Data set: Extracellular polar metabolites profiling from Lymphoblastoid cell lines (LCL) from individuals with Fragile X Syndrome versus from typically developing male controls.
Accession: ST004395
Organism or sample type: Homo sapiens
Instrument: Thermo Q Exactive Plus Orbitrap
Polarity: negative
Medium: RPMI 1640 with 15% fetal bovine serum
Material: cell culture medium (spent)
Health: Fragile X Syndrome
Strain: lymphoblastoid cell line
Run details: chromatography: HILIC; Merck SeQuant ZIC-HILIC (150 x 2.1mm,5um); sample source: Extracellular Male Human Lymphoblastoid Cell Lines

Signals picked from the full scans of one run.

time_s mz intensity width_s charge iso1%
148 138.055 4.2e5 7 - -
148 526.166 8.5e6 4 1 30
148 262.579 2.4e6 4 2 27
148 289.120 1.3e6 4 1 15
148 245.129 7.1e5 4 1 14
148 372.157 6.3e5 6 1 19
148 626.091 5.7e5 4 1 42
149 202.108 1.3e6 6 - -
149 115.075 9.3e5 7 1 7
149 236.093 5.2e5 4 1 14
149 452.096 4.8e5 6 1 22
151 213.963 5.7e6 10 1 7
154 172.990 1.2e6 10 1 7
155 196.010 9.5e5 13 - -
157 93.033 7.4e5 78 - -
158 134.006 8.7e5 17 1 8
160 106.040 1.1e7 13 - -
160 180.033 2.8e6 16 1 6
161 192.066 3.1e6 35 - -
164 109.039 3.1e6 22 - -
168 146.965 6.2e5 39 - -
170 92.024 9.6e5 13 - -
174 188.986 7.6e5 10 - -
177 90.008 7.3e5 20 - -
181 106.040 1.1e7 20 - -
183 132.048 5.3e5 19 - -
190 178.050 4.2e6 26 1 11
190 83.024 2.8e6 65 - -
192 106.040 1.1e7 10 - -
195 353.049 1.2e7 14 1 21
195 176.020 5.7e5 15 2 24
202 121.040 8.6e5 20 1 7
203 92.024 9.7e5 32 1 5
211 183.066 6.6e5 15 1 10
228 152.001 5.8e5 14 - -
231 168.066 1.5e6 16 1 10
238 111.019 8.8e5 7 - -
238 204.066 7.3e5 16 1 9
245 111.019 1.5e6 12 1 4
250 87.007 4.2e6 7 - -
251 106.040 1.1e7 7 - -
251 116.927 2.0e6 133 - -
253 103.039 7.3e5 17 - -
254 289.102 7.7e5 29 1 17
254 93.033 7.5e5 62 1 8
255 106.040 1.5e7 4 - -
257 107.035 9.3e6 59 - -
257 87.007 6.4e6 13 1 4
257 178.050 4.8e6 19 1 9
257 134.035 1.3e6 25 1 7
257 90.008 1.2e6 120 - -
257 105.045 1.2e6 36 1 7
257 147.067 9.1e5 29 1 9
257 202.073 4.7e5 33 - -
258 109.039 2.7e6 131 - -
263 106.040 1.1e7 22 - -
263 110.974 7.8e5 13 - -
263 80.964 7.1e5 250 - -
264 92.024 1.2e6 70 - -
264 82.028 9.7e5 75 - -
264 86.023 5.1e5 226 - -
270 318.029 5.7e5 26 1 15
271 218.103 9.5e6 23 1 10
271 83.024 2.2e6 17 - -
271 134.035 9.0e5 34 - -
271 389.027 5.9e5 27 1 23
274 230.138 6.2e5 27 - -
276 112.050 7.3e5 6 - -
276 229.134 3.8e6 29 - -
277 196.072 7.5e5 23 - -
277 117.033 4.7e5 33 - -
277 307.112 2.2e7 30 1 16
277 451.028 1.2e6 27 - -
278 228.126 4.8e6 30 - -
278 685.201 7.6e5 48 - -
278 273.125 6.5e5 27 - -
278 703.212 4.3e5 23 1 40
284 166.017 3.3e6 19 1 4
286 112.050 3.6e6 14 1 4
286 181.050 2.3e6 17 1 10
291 106.040 9.5e6 6 - -
291 83.024 1.8e6 9 - -
293 89.023 2.6e6 6 - -
294 144.066 6.0e5 21 - -
296 164.071 6.0e6 16 1 10
296 142.050 4.5e5 20 - -
297 89.023 2.2e7 6 - -
297 216.088 5.1e5 27 1 10
298 83.024 1.6e6 9 - -
298 194.905 1.3e6 23 - -
298 148.051 9.2e5 23 - -
298 76.969 5.7e5 21 - -
303 89.023 2.1e8 6 - -
303 116.927 3.0e6 23 - -
303 94.979 2.5e6 56 - -
307 89.020 3.2e6 6 - -
308 134.035 1.4e6 11 - -
308 122.035 1.2e6 34 - -
308 117.020 4.6e5 10 - -
313 89.023 7.6e8 10 - -
313 107.035 6.2e6 6 - -
314 91.039 4.5e5 14 - -
316 71.012 1.2e6 20 - -
317 90.026 3.2e7 7 - -
317 91.027 6.3e6 19 1 5
317 89.026 6.3e6 11 - -
317 130.086 3.8e6 6 - -
317 89.050 2.4e6 7 - -
317 89.014 1.9e6 7 - -
318 186.045 1.1e7 20 - -
318 115.019 4.5e5 21 - -
320 89.023 8.9e8 9 1 3
320 187.041 4.8e7 20 1 7
320 87.007 5.0e6 19 - -
320 221.012 7.3e5 17 1 22
320 210.078 4.2e5 6 - -
321 107.035 6.6e6 6 - -
321 83.024 2.3e6 9 - -
323 89.036 6.6e5 9 - -
326 146.965 3.3e6 19 - -
326 161.913 2.4e6 11 - -
326 209.948 2.0e6 16 1 14
326 89.031 1.3e6 6 - -
326 89.029 1.2e6 6 - -
326 243.899 8.4e5 17 - -
326 105.045 7.8e5 9 - -
326 103.039 6.1e5 16 - -
326 333.092 4.5e5 18 1 29
326 685.201 4.3e5 19 - -
327 129.037 7.3e5 4 - -
327 115.919 5.6e5 11 - -
328 76.969 7.7e5 30 - -
331 93.033 7.7e5 76 - -
331 342.097 4.5e5 19 - -
333 213.012 7.5e5 9 - -
334 128.029 1.3e6 6 - -
336 106.040 1.8e7 10 1 5
336 107.035 8.2e6 11 1 4
336 132.055 4.1e6 10 1 7
336 145.051 3.6e6 11 1 9
336 109.039 3.1e6 18 1 5
336 83.024 2.9e6 11 - -
336 131.035 2.2e6 11 - -
336 118.040 1.8e6 6 - -
336 120.055 1.8e6 6 - -
336 91.029 1.7e6 10 - -
336 134.035 1.5e6 6 - -
336 157.051 1.5e6 11 - -
336 121.051 1.5e6 11 - -
336 148.051 1.4e6 10 - -
336 133.051 1.4e6 6 - -
336 92.024 1.3e6 16 - -
336 136.050 1.3e6 10 - -
336 82.028 1.3e6 17 - -
336 159.067 1.2e6 11 - -
336 90.008 1.1e6 7 - -
336 186.078 1.1e6 6 - -
336 163.061 1.1e6 10 - -
336 130.040 1.0e6 16 - -
336 147.066 9.8e5 6 - -
336 162.066 8.9e5 10 - -
336 150.066 8.6e5 11 - -
336 175.062 8.2e5 11 - -
336 123.055 8.0e5 14 - -
336 172.062 7.8e5 4 - -
336 198.078 7.7e5 6 - -
336 81.044 7.4e5 21 - -
336 124.050 7.3e5 16 - -
336 144.056 7.3e5 6 - -
336 189.077 7.3e5 6 - -
336 213.089 6.8e5 4 - -
336 108.019 6.3e5 16 - -
336 121.040 6.1e5 6 - -
336 173.082 6.0e5 10 - -
336 173.046 6.0e5 4 - -
336 187.062 5.9e5 10 - -
336 110.035 5.6e5 14 - -
336 149.046 5.5e5 10 - -
336 93.008 5.5e5 11 - -
336 184.062 5.5e5 4 - -
336 146.071 5.4e5 6 - -
336 116.024 5.3e5 6 - -
336 133.039 5.3e5 6 - -
336 177.077 5.1e5 6 - -
336 210.078 5.1e5 7 - -
336 160.051 5.1e5 6 - -
336 202.073 5.0e5 6 - -
336 183.067 4.8e5 4 - -
336 95.024 4.8e5 16 - -
336 161.046 4.6e5 10 - -
336 99.019 4.6e5 20 - -
336 111.019 4.6e5 14 - -
336 146.035 4.5e5 10 - -
336 137.035 4.3e5 11 - -
336 216.089 4.2e5 11 - -
337 89.023 1.0e8 9 - -
337 116.927 2.7e6 11 - -
337 128.044 4.9e5 9 - -
337 217.083 4.3e5 20 - -
338 126.904 2.8e6 13 - -
